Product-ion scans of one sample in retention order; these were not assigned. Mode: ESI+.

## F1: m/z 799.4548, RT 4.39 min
(200.1589 | 90), (211.1404 | 229), (227.1017 | 458), (229.1591 | 127), (235.1424 | 113), (242.1512 | 82), (245.1138 | 108), (263.1350 | 123), (296.1956 | 120), (310.2118 | 286),
(311.2209 | 108), (327.2083 | 101), (340.6566 | 87), (342.1781 | 238), (344.1791 | 625), (345.1850 | 156), (360.1947 | 999), (368.6957 | 101), (372.2033 | 109), (407.2635 | 82),
(409.2707 | 331), (417.7358 | 131), (446.2024 | 83), (457.2710 | 119), (496.2627 | 82), (511.2383 | 82), (555.3217 | 87), (556.8204 | 90), (572.3371 | 284), (573.3035 | 226),
(583.3303 | 209), (584.3386 | 144), (671.4050 | 442), (672.4027 | 209), (737.4411 | 90), (784.9228 | 131)

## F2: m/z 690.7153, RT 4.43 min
(110.0738 | 107), (183.1465 | 112), (184.1122 | 148), (212.1503 | 131), (217.1366 | 160), (229.1535 | 318), (230.1121 | 122), (244.1295 | 177), (245.1137 | 999), (246.1244 | 139),
(325.2383 | 132), (329.2124 | 111), (342.1783 | 190), (343.1898 | 119), (356.1471 | 116), (357.9953 | 120), (358.2180 | 151), (359.2075 | 131), (361.6990 | 104), (381.7232 | 120),
(467.2694 | 139), (467.7815 | 153), (472.2951 | 136), (479.7954 | 122), (486.2701 | 123), (538.3043 | 111), (566.2957 | 137), (577.2567 | 123), (580.7489 | 104), (583.3309 | 234),
(584.3263 | 258), (585.1015 | 147), (585.3111 | 105), (624.3700 | 151), (638.3526 | 154), (651.4990 | 118)

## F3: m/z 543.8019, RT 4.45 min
(116.0722 | 999), (120.0827 | 240), (135.0891 | 162), (136.0734 | 278), (169.0997 | 212), (178.8681 | 197), (182.0500 | 191), (183.1502 | 183), (184.1544 | 214), (200.1399 | 290),
(217.1307 | 263), (218.0933 | 160), (227.1129 | 201), (229.1512 | 329), (235.1431 | 259), (242.0816 | 173), (244.1226 | 267), (245.1344 | 193), (287.1151 | 183), (306.1332 | 278),
(314.1632 | 160), (335.0097 | 177), (338.2266 | 189), (364.7642 | 216), (376.9615 | 183), (399.1966 | 331), (404.7630 | 232), (417.7348 | 201), (442.1814 | 173), (449.1929 | 263),
(449.2310 | 257), (466.2261 | 162), (473.2772 | 206), (499.0766 | 171), (525.1087 | 171), (528.5793 | 197)

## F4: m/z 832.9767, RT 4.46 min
(201.1265 | 145), (215.1354 | 176), (229.1331 | 164), (230.1124 | 331), (242.1452 | 254), (261.0876 | 136), (277.0894 | 139), (316.1937 | 174), (344.1815 | 999), (357.7210 | 167),
(387.1198 | 139), (424.8892 | 198), (462.2534 | 169), (473.3286 | 157), (489.2365 | 190), (497.7883 | 165), (540.3271 | 186), (552.7341 | 181), (583.3201 | 402), (611.3023 | 188),
(614.9780 | 157), (639.3893 | 299), (664.0737 | 151), (672.8162 | 179), (686.4009 | 277), (695.9602 | 178), (701.8479 | 150), (702.3142 | 233), (705.6978 | 139), (716.8902 | 141),
(729.0540 | 171), (731.2405 | 145), (738.4913 | 176), (776.2831 | 195), (829.4602 | 165), (831.3101 | 153)

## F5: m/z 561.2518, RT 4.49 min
(116.0731 | 103), (120.0825 | 283), (136.0746 | 142), (155.0832 | 160), (170.1308 | 107), (171.1488 | 104), (199.1376 | 104), (227.0973 | 219), (229.1604 | 158), (230.1093 | 194),
(230.1581 | 104), (237.1501 | 108), (283.1387 | 111), (303.2042 | 107), (309.0920 | 123), (336.1415 | 125), (341.1783 | 107), (341.2039 | 99), (343.1821 | 159), (344.1803 | 103),
(365.1441 | 99), (383.2191 | 111), (395.2089 | 108), (408.1755 | 113), (430.6807 | 181), (430.9796 | 106), (441.2090 | 102), (442.3247 | 121), (458.2436 | 108), (466.0877 | 102),
(472.2887 | 188), (475.7475 | 168), (503.2562 | 112), (526.2629 | 117), (537.2069 | 127), (561.2463 | 999)

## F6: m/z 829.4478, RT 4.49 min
(155.0811 | 331), (183.1488 | 276), (198.1362 | 183), (213.1616 | 160), (217.1279 | 140), (227.1007 | 331), (229.1542 | 168), (230.1126 | 229), (286.1863 | 143), (302.1477 | 151),
(327.2378 | 168), (340.1643 | 155), (344.1337 | 138), (344.1767 | 999), (354.3781 | 178), (396.2053 | 163), (407.7030 | 140), (409.2868 | 138), (413.1480 | 150), (425.1489 | 145),
(431.1551 | 145), (475.2348 | 178), (484.2935 | 204), (531.0455 | 136), (534.8014 | 138), (584.3290 | 141), (584.8039 | 145), (611.3519 | 282), (628.3796 | 210), (652.7278 | 204),
(678.8727 | 271), (710.3912 | 146), (710.4266 | 372), (756.6958 | 165), (814.0375 | 138), (827.4084 | 166)

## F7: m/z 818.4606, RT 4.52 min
(116.0691 | 147), (168.1231 | 191), (193.1234 | 144), (200.1062 | 230), (226.1256 | 170), (227.0983 | 703), (245.1178 | 156), (247.1275 | 175), (274.1504 | 158), (310.2148 | 235),
(312.2128 | 166), (344.1796 | 999), (345.1817 | 309), (355.0723 | 145), (373.2175 | 158), (383.1934 | 149), (395.3410 | 160), (409.2781 | 301), (422.2795 | 163), (454.2950 | 149),
(455.2601 | 265), (458.3383 | 147), (472.2793 | 151), (474.2742 | 163), (498.2545 | 180), (555.3243 | 203), (583.3397 | 291), (611.3516 | 168), (671.9090 | 172), (683.0632 | 174),
(710.4284 | 284), (711.4260 | 287), (712.2761 | 144), (712.4241 | 203), (736.3791 | 158), (800.8552 | 152)

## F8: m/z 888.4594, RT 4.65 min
(116.0647 | 151), (133.9853 | 205), (140.0744 | 157), (196.1458 | 198), (204.8863 | 136), (218.1507 | 114), (228.1422 | 170), (229.1551 | 791), (230.1561 | 111), (245.1299 | 243),
(286.1712 | 307), (287.1780 | 167), (330.2209 | 126), (344.1857 | 156), (345.1863 | 101), (358.4033 | 181), (359.1597 | 524), (361.1740 | 173), (374.9776 | 107), (382.9180 | 100),
(383.2231 | 999), (384.2302 | 415), (429.3569 | 150), (481.4353 | 126), (537.2396 | 117), (611.1688 | 106), (627.3462 | 235), (628.3339 | 101), (632.3491 | 103), (656.1029 | 103),
(693.2714 | 137), (696.3853 | 156), (715.9942 | 107), (791.4131 | 114), (812.0353 | 117), (854.5661 | 111)

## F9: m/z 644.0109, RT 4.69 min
(135.9805 | 122), (146.0973 | 121), (169.1388 | 201), (194.1000 | 245), (207.0161 | 137), (229.1610 | 190), (231.1200 | 111), (245.1331 | 110), (251.1761 | 148), (264.0537 | 172),
(278.1347 | 126), (299.1001 | 122), (313.9795 | 152), (323.1942 | 157), (329.0064 | 104), (369.1223 | 113), (374.7743 | 141), (383.9668 | 115), (415.9251 | 161), (465.1282 | 111),
(477.9899 | 221), (519.9913 | 108), (538.0145 | 130), (538.3627 | 163), (539.0399 | 177), (541.9886 | 119), (549.9695 | 142), (570.7827 | 131), (575.2944 | 110), (588.2835 | 164),
(588.9238 | 113), (602.0418 | 190), (609.2002 | 124), (622.0251 | 150), (641.4958 | 219), (644.0099 | 999)

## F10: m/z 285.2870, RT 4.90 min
(168.0005 | 28), (183.1726 | 113), (184.1911 | 47), (231.0194 | 29), (240.2313 | 999), (241.2340 | 198), (243.0730 | 20), (249.1845 | 21), (260.9194 | 20), (283.2100 | 26),
(285.2858 | 38)

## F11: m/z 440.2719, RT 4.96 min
(104.1084 | 175), (168.8599 | 91), (183.1512 | 72), (184.0736 | 999), (184.1539 | 108), (185.0739 | 82), (204.8947 | 82), (225.1423 | 94), (233.9368 | 118), (253.1431 | 94),
(258.2199 | 93), (264.0021 | 97), (281.1450 | 96), (295.2143 | 119), (301.0865 | 122), (327.9069 | 153), (334.0138 | 121), (334.2565 | 63), (359.9588 | 96), (364.1247 | 100),
(373.0475 | 40), (381.1847 | 81), (394.9753 | 87), (398.0194 | 94), (437.2693 | 87)

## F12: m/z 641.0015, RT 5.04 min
(199.1332 | 149), (243.7378 | 212), (254.1254 | 163), (269.1575 | 186), (272.9414 | 109), (314.9749 | 103), (351.0822 | 109), (352.9886 | 163), (383.0193 | 57), (387.0493 | 163),
(393.9792 | 119), (439.0073 | 57), (444.7452 | 65), (445.1099 | 151), (462.1353 | 103), (467.9144 | 125), (473.9719 | 143), (477.9337 | 238), (483.9003 | 196), (488.1083 | 258),
(505.0788 | 109), (506.0079 | 121), (512.9566 | 63), (517.1833 | 196), (518.0211 | 139), (540.9968 | 145), (546.8043 | 129), (570.9870 | 125), (597.3102 | 170), (602.0211 | 999),
(603.0178 | 87), (603.1331 | 131), (615.5815 | 113), (638.2921 | 59), (639.4147 | 276), (641.0110 | 228)

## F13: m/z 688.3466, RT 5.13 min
(115.9636 | 92), (116.0755 | 125), (183.1482 | 724), (211.1432 | 999), (212.1483 | 242), (250.0543 | 92), (253.1464 | 71), (266.1914 | 159), (268.0731 | 130), (268.0972 | 104),
(268.9835 | 121), (279.0974 | 150), (288.9103 | 107), (297.2263 | 130), (326.2086 | 182), (335.1522 | 667), (336.1496 | 203), (337.1430 | 88), (345.9890 | 72), (363.1392 | 202),
(364.1339 | 94), (370.7802 | 101), (378.1959 | 117), (460.2100 | 92), (468.4666 | 97), (496.4671 | 137), (527.4872 | 81), (533.7639 | 85), (553.1306 | 115), (563.0080 | 85),
(569.0667 | 123), (580.9672 | 85), (582.0061 | 88), (584.9935 | 99), (607.0067 | 89), (669.0636 | 104)

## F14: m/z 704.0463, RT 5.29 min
(133.0445 | 93), (191.0361 | 159), (191.1064 | 108), (226.9778 | 81), (250.9707 | 70), (278.9590 | 103), (331.8575 | 128), (376.9984 | 157), (377.0672 | 114), (383.2259 | 75),
(404.0297 | 81), (426.2672 | 119), (530.6249 | 89), (532.1887 | 152), (536.1259 | 123), (542.2984 | 133), (556.7386 | 51), (562.6453 | 81), (582.0074 | 81), (591.2820 | 129),
(602.0334 | 103), (603.0744 | 103), (606.5894 | 157), (609.0121 | 121), (618.9645 | 141), (620.9208 | 197), (622.0250 | 142), (623.0361 | 68), (631.2642 | 61), (644.0041 | 999),
(645.0034 | 78), (658.9704 | 119), (665.0460 | 96), (683.0602 | 103), (702.4293 | 60)

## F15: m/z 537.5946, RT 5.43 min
(111.0484 | 596), (135.0856 | 596), (155.0020 | 790), (155.0213 | 999), (200.1422 | 516), (203.0185 | 838), (243.0996 | 677), (267.0829 | 564), (268.0437 | 266), (293.1268 | 443),
(295.0287 | 637), (300.1165 | 637), (308.1930 | 411), (311.0465 | 709), (326.1383 | 846), (346.9048 | 612), (385.8661 | 516), (427.2391 | 274), (428.1703 | 306), (437.0248 | 459),
(453.1593 | 516), (456.9040 | 354), (471.1997 | 902), (474.1827 | 443), (477.0854 | 370), (487.8239 | 330)

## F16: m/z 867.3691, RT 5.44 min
(230.1059 | 44), (270.2394 | 84), (334.9625 | 37), (335.3121 | 65), (337.0922 | 35), (342.1737 | 36), (393.3050 | 66), (434.9786 | 53), (438.2075 | 38), (451.7477 | 51),
(451.8016 | 47), (452.9246 | 55), (453.1679 | 999), (454.1757 | 357), (455.1761 | 103), (505.1480 | 53), (534.2719 | 36), (557.6348 | 33), (601.8202 | 49), (608.1192 | 44),
(615.3054 | 40), (622.0402 | 57), (633.6724 | 41), (654.0683 | 32), (667.6761 | 36), (668.7688 | 49), (673.1056 | 54), (676.9979 | 34), (696.9470 | 34), (702.9255 | 38),
(762.9982 | 48), (779.2283 | 34), (798.9083 | 34), (806.9040 | 51), (806.9578 | 41), (834.3056 | 42)

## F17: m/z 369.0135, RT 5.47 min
(142.9419 | 122), (241.0540 | 164), (246.8353 | 110), (268.2582 | 999), (269.2575 | 181), (269.2845 | 142), (271.0294 | 83), (271.7996 | 232), (281.7118 | 77), (289.9354 | 140),
(293.9726 | 133), (297.8683 | 83), (299.9911 | 190), (301.1898 | 110), (303.1802 | 158), (308.9769 | 135), (311.1254 | 149), (318.9777 | 104), (325.1473 | 63), (337.8841 | 144),
(338.3035 | 79)

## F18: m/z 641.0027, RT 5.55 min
(115.0740 | 227), (208.8971 | 256), (290.9377 | 243), (321.2699 | 248), (341.2038 | 369), (344.1835 | 264), (344.9188 | 134), (412.1857 | 252), (453.0486 | 201), (453.3155 | 134),
(456.0245 | 147), (468.8147 | 386), (477.2740 | 353), (489.8123 | 315), (490.1221 | 164), (490.8525 | 332), (494.9363 | 634), (520.8307 | 176), (525.0092 | 315), (528.1122 | 277),
(531.0359 | 306), (540.0643 | 357), (553.0276 | 235), (559.3760 | 306), (565.3399 | 214), (577.0436 | 243), (579.9264 | 201), (582.0254 | 281), (589.8038 | 357), (602.0097 | 999),
(603.0141 | 491), (623.3592 | 176), (626.1766 | 369), (636.9077 | 143)

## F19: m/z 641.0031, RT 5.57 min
(117.9990 | 288), (120.0810 | 358), (198.8955 | 242), (202.8797 | 288), (295.1952 | 386), (297.1583 | 144), (320.9531 | 260), (331.7717 | 339), (376.1721 | 335), (423.8327 | 135),
(437.1886 | 506), (455.9536 | 409), (469.7883 | 228), (475.2196 | 325), (477.9869 | 302), (491.2220 | 205), (499.1632 | 316), (504.7629 | 163), (508.8983 | 492), (512.9653 | 330),
(518.0464 | 335), (543.0358 | 302), (562.0011 | 497), (563.0504 | 228), (580.5045 | 455), (602.0192 | 999)

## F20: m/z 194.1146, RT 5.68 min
(97.9954 | 180), (105.0325 | 154), (107.0485 | 377), (115.9987 | 108), (116.9356 | 126), (118.0405 | 84), (118.9206 | 223), (121.0316 | 71), (121.9917 | 46), (125.0696 | 85),
(131.9760 | 58), (133.9694 | 104), (134.0098 | 134), (134.0259 | 77), (134.0960 | 89), (135.0168 | 106), (135.0441 | 999), (135.1024 | 132), (136.0493 | 171), (136.9447 | 118),
(138.0936 | 99), (139.0829 | 77), (146.0970 | 117), (147.9574 | 51), (149.0815 | 90), (153.0571 | 80), (154.0720 | 84), (161.0120 | 72), (174.9709 | 85), (176.9319 | 110),
(189.0425 | 57)

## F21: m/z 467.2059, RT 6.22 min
(120.0798 | 125), (136.9700 | 257), (188.0637 | 245), (198.9675 | 999), (213.8453 | 111), (223.0015 | 174), (242.9516 | 249), (265.1456 | 111), (283.0160 | 119), (302.0560 | 121),
(311.0697 | 184), (311.0961 | 216), (317.1388 | 152), (355.0735 | 508), (356.2465 | 176), (373.9575 | 135), (385.3079 | 172), (386.4543 | 53), (390.1779 | 87), (418.0160 | 146),
(450.3004 | 87), (467.2042 | 303)

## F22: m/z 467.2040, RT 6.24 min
(136.9249 | 119), (148.9266 | 79), (194.8476 | 50), (196.8569 | 122), (198.9265 | 85), (198.9627 | 999), (224.9427 | 155), (242.9470 | 343), (243.9518 | 149), (296.2028 | 78),
(311.0981 | 236), (328.8577 | 148), (339.2224 | 78), (355.0820 | 415), (356.0906 | 94), (357.0910 | 136), (427.1306 | 105), (427.2410 | 63), (462.1390 | 69), (467.1994 | 630)

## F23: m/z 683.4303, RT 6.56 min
(230.1131 | 157), (243.1403 | 130), (294.0998 | 110), (306.7914 | 94), (311.1244 | 72), (356.1570 | 140), (401.1029 | 58), (437.2325 | 73), (456.6532 | 76), (480.6885 | 73),
(491.7388 | 121), (493.4194 | 130), (521.4636 | 81), (562.0396 | 112), (567.3036 | 78), (597.2045 | 104), (622.0276 | 88), (623.0248 | 72), (631.1675 | 72), (643.9885 | 54),
(654.1435 | 75), (661.0135 | 66), (667.1848 | 95), (681.4332 | 66), (683.4375 | 999)

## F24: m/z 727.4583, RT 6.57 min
(227.0910 | 61), (270.8374 | 111), (283.1263 | 102), (285.9617 | 77), (321.2413 | 77), (323.2172 | 73), (327.1650 | 51), (335.8520 | 101), (339.2026 | 81), (347.9142 | 98),
(383.1416 | 69), (385.1636 | 76), (389.2706 | 93), (439.0594 | 68), (460.1693 | 63), (476.7761 | 52), (490.3124 | 34), (498.0240 | 94), (499.2343 | 81), (504.9752 | 94),
(528.0009 | 85), (540.0068 | 54), (541.9085 | 84), (546.2397 | 132), (552.0579 | 61), (555.9656 | 50), (560.7065 | 76), (562.6399 | 64), (582.0115 | 44), (609.7823 | 64),
(610.2467 | 80), (640.9073 | 55), (641.3768 | 61), (659.9214 | 110), (727.4641 | 999)

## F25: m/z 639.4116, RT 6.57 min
(134.9254 | 68), (274.0932 | 38), (292.2282 | 99), (330.1045 | 138), (349.0372 | 112), (371.1825 | 95), (375.2108 | 68), (487.7228 | 49), (512.9871 | 70), (565.1292 | 65),
(579.0988 | 83), (590.2453 | 81), (602.0270 | 172), (637.3539 | 61), (639.4039 | 999)

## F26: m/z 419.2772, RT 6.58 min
(142.0663 | 188), (177.0192 | 46), (187.1560 | 146), (192.8850 | 91), (198.2239 | 63), (254.1835 | 57), (269.0132 | 97), (275.0435 | 109), (293.1314 | 79), (293.1503 | 95),
(305.1579 | 139), (314.2055 | 131), (326.6754 | 165), (347.1782 | 70), (417.2928 | 107), (419.2737 | 999)

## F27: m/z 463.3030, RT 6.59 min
(199.0914 | 169), (232.8748 | 53), (283.8416 | 75), (353.1758 | 33), (377.2145 | 49), (407.7248 | 68), (415.1959 | 92), (423.0114 | 28), (461.2841 | 45), (463.3020 | 999)

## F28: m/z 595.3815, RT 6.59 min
(125.0953 | 583), (137.0295 | 639), (141.0876 | 999), (141.8512 | 512), (230.1127 | 424), (262.9254 | 448), (281.0528 | 552), (330.9944 | 671), (331.0389 | 472), (375.8928 | 384),
(395.1883 | 296), (417.0388 | 352), (512.9571 | 232), (580.3320 | 288), (592.3868 | 783)

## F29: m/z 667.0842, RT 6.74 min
(115.9611 | 49), (125.0624 | 52), (167.9820 | 56), (184.1774 | 54), (195.0897 | 61), (286.1407 | 54), (287.0095 | 70), (337.1060 | 51), (355.0188 | 31), (374.0264 | 38),
(410.9875 | 36), (415.9602 | 51), (438.2038 | 35), (455.9644 | 32), (463.2133 | 56), (493.4279 | 28), (494.4390 | 45), (529.3943 | 35), (540.0076 | 90), (558.0095 | 63),
(569.8468 | 27), (622.0280 | 999), (622.1992 | 25), (623.0334 | 227), (623.0940 | 40), (623.3852 | 26), (624.0325 | 113), (658.0151 | 28), (663.4441 | 35)

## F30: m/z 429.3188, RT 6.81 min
(117.0406 | 70), (153.1190 | 36), (239.9238 | 52), (266.8175 | 48), (367.0537 | 45), (373.2254 | 90), (383.1793 | 49), (419.1504 | 37), (427.4748 | 51), (429.3145 | 999)

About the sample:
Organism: Vibrio coralliilyticus
Mass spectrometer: maXis
Treatment: monoculture
Material: bacterial culture
Setting: 20 °C
Method: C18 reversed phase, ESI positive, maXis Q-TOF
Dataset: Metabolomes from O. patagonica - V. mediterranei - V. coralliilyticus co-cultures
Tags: Coral, vibrio, Coral bleaching
